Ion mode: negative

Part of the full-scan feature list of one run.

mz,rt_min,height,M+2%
1051.816,17.59,5.6e1,-
1128.824,17.59,5.4e1,-
125.902,17.59,4.5e1,-
1181.819,17.59,4.5e1,-
1006.748,17.59,4.4e1,-
1113.837,17.59,3.5e1,-
1438.002,17.59,2.4e1,-
1117.842,17.60,6.1e1,-
799.606,17.60,5.5e1,-
1012.798,17.60,5.5e1,-
1115.844,17.60,4.4e1,-
872.662,17.60,3.3e1,-
527.439,17.60,2.4e1,-
947.727,17.60,2.2e1,-
1072.777,17.60,2.1e1,-
212.842,17.61,5.7e1,-
977.754,17.61,3.3e1,-
132.934,17.61,2.7e1,-
761.614,17.61,2.7e1,-
1197.906,17.61,5.8e1,-
1001.785,17.61,5.6e1,-
294.804,17.61,3.6e1,-
1182.818,17.61,2.6e1,-
485.287,17.62,5.9e1,-
1157.827,17.62,5.5e1,-
130.936,17.62,4.4e1,-
1177.857,17.62,4.3e1,-
1019.760,17.62,4.2e1,-
1015.795,17.62,3.8e1,-
1038.761,17.62,2.7e1,-
1033.774,17.63,6.4e1,-
1211.868,17.63,5.0e1,-
125.906,17.63,4.6e1,-
1196.885,17.63,3.4e1,-
1025.788,17.63,3.3e1,-
1129.831,17.64,5.7e1,-
692.479,17.64,4.4e1,-
1008.770,17.64,3.8e1,-
1081.815,17.64,2.9e1,-
1337.994,17.64,2.4e1,-
1140.838,17.64,2.4e1,-
789.526,17.64,2.0e1,-
263.171,17.64,1.9e1,-
673.529,17.64,1.8e1,-
1021.766,17.65,4.4e1,-
1027.795,17.65,3.6e1,-
914.685,17.65,3.4e1,-
1171.821,17.65,3.4e1,-
628.440,17.65,1.9e1,-
975.683,17.65,1.9e1,-
900.674,17.66,6.5e1,-
627.450,17.66,5.0e1,-
873.664,17.67,5.5e1,-
1441.061,17.67,4.2e1,-
925.254,17.67,2.6e1,-
963.786,17.67,2.1e1,-
967.797,17.67,5.8e1,-
881.728,17.67,5.6e1,-
759.603,17.67,4.6e1,-
1047.781,17.67,4.6e1,-
807.636,17.67,4.6e1,-
1212.887,17.67,4.5e1,-
1155.841,17.67,4.3e1,-
655.504,17.67,4.2e1,-
992.748,17.67,4.1e1,-
1111.814,17.67,3.8e1,-
1020.786,17.67,3.2e1,-
1167.826,17.67,3.2e1,-
395.260,17.67,2.9e1,-
1079.827,17.68,6.1e1,-
765.580,17.68,4.5e1,-
798.611,17.68,3.9e1,-
1088.833,17.68,3.3e1,-
800.605,17.68,2.8e1,-
1295.922,17.68,2.6e1,-
125.930,17.68,2.6e1,-
1339.020,17.68,2.4e1,-
1118.852,17.69,6.2e1,-
781.618,17.69,6.0e1,-
1128.846,17.69,6.0e1,-
1005.760,17.69,5.7e1,-
1153.839,17.69,4.9e1,-
986.813,17.69,4.9e1,-
481.326,17.69,3.1e1,-
1083.771,17.69,2.4e1,-
982.588,17.69,2.2e1,-
1268.906,17.69,1.9e1,-
1225.881,17.70,6.2e1,-
919.676,17.70,6.1e1,-
1138.866,17.70,6.1e1,-
1440.042,17.70,5.2e1,-
1175.868,17.70,5.1e1,-
788.582,17.70,4.9e1,-
1102.830,17.70,4.8e1,-
927.709,17.70,4.6e1,-
1164.859,17.70,4.6e1,-
480.350,17.70,3.4e1,-
959.657,17.70,2.6e1,-
923.722,17.71,5.9e1,-
1197.932,17.71,5.7e1,-
993.782,17.71,4.2e1,-
1067.796,17.71,3.6e1,-
896.704,17.71,2.9e1,-
775.620,17.71,2.7e1,-
643.447,17.71,2.2e1,-
820.583,17.71,2.1e1,-
1009.759,17.72,3.9e1,-
1099.812,17.72,2.9e1,-
1034.775,17.72,6.2e1,-
711.520,17.72,5.6e1,-
831.619,17.72,5.4e1,-
1239.914,17.72,5.1e1,-
1101.821,17.72,4.9e1,-
641.441,17.72,3.3e1,-
1220.793,17.72,3.2e1,-
973.773,17.72,2.5e1,-
1079.813,17.73,6.0e1,-
125.904,17.73,2.9e1,-
875.655,17.73,2.6e1,-
1176.878,17.74,5.2e1,-
1165.835,17.74,4.5e1,-
1179.865,17.74,4.4e1,-
803.579,17.74,4.0e1,-
1254.913,17.74,3.9e1,-
1170.837,17.74,3.8e1,-
731.555,17.74,3.7e1,-
1198.932,17.74,3.4e1,-
914.699,17.74,3.2e1,-
925.241,17.74,2.8e1,-
1076.795,17.74,2.4e1,-
1229.843,17.74,2.2e1,-
943.728,17.75,5.7e1,-
1197.900,17.75,5.4e1,-
1008.746,17.75,4.1e1,-
776.557,17.75,4.0e1,-
796.422,17.75,3.7e1,-
829.623,17.75,2.5e1,-
1130.842,17.76,4.1e1,-
713.191,17.76,2.5e1,-
1142.825,17.77,6.5e1,-
930.700,17.77,6.1e1,-
1155.829,17.77,3.9e1,-
199.855,17.77,3.8e1,-
1021.753,17.77,3.5e1,-
1190.876,17.77,2.8e1,-
984.800,17.78,6.1e1,-
1144.839,17.78,5.8e1,-
763.578,17.78,5.6e1,-
656.518,17.78,4.4e1,-
1209.854,17.78,2.8e1,-
136.895,17.78,2.4e1,-
839.643,17.78,2.3e1,-
1253.903,17.78,3.7e1,-
1015.824,17.78,2.9e1,-
593.666,17.85,3.5e1,-
597.668,17.86,4.9e1,-
410.762,17.86,4.7e1,-
253.840,17.87,6.0e1,-
135.904,17.87,3.1e1,-
289.801,17.88,6.5e1,-
316.742,17.89,5.4e1,-
404.730,17.89,5.0e1,-
634.597,17.89,4.8e1,-
552.658,17.89,3.8e1,-
208.840,17.89,3.5e1,-
124.895,17.90,3.1e1,-
362.786,17.91,4.0e1,-
696.598,17.91,3.8e1,-
574.689,17.91,3.6e1,-
252.836,17.91,3.6e1,-
410.771,17.91,3.5e1,-
326.773,17.91,3.2e1,-
461.781,17.91,2.9e1,-
412.761,17.91,2.6e1,-
527.696,17.92,4.5e1,-
252.833,17.92,3.8e1,-
459.758,17.92,3.7e1,-
100.934,17.92,3.3e1,-
115.923,17.92,3.3e1,-
332.801,17.92,3.1e1,-
705.596,17.92,2.3e1,-
492.720,17.93,5.0e1,-
655.656,17.93,4.4e1,-
529.711,17.93,3.6e1,-
130.890,17.93,2.9e1,-
245.805,17.93,2.7e1,-
171.881,17.93,2.4e1,-
714.619,17.94,5.8e1,-
421.802,17.94,5.5e1,-
653.656,17.94,2.3e1,-
318.800,17.94,2.3e1,-
578.697,17.94,2.1e1,-
118.944,17.94,2.1e1,-
398.759,17.94,1.8e1,-
625.646,17.94,4.2e1,-
508.723,17.94,4.1e1,-
135.907,17.94,2.8e1,-
684.623,17.94,2.8e1,-
905.508,17.94,2.7e1,-
642.649,17.95,6.3e1,-
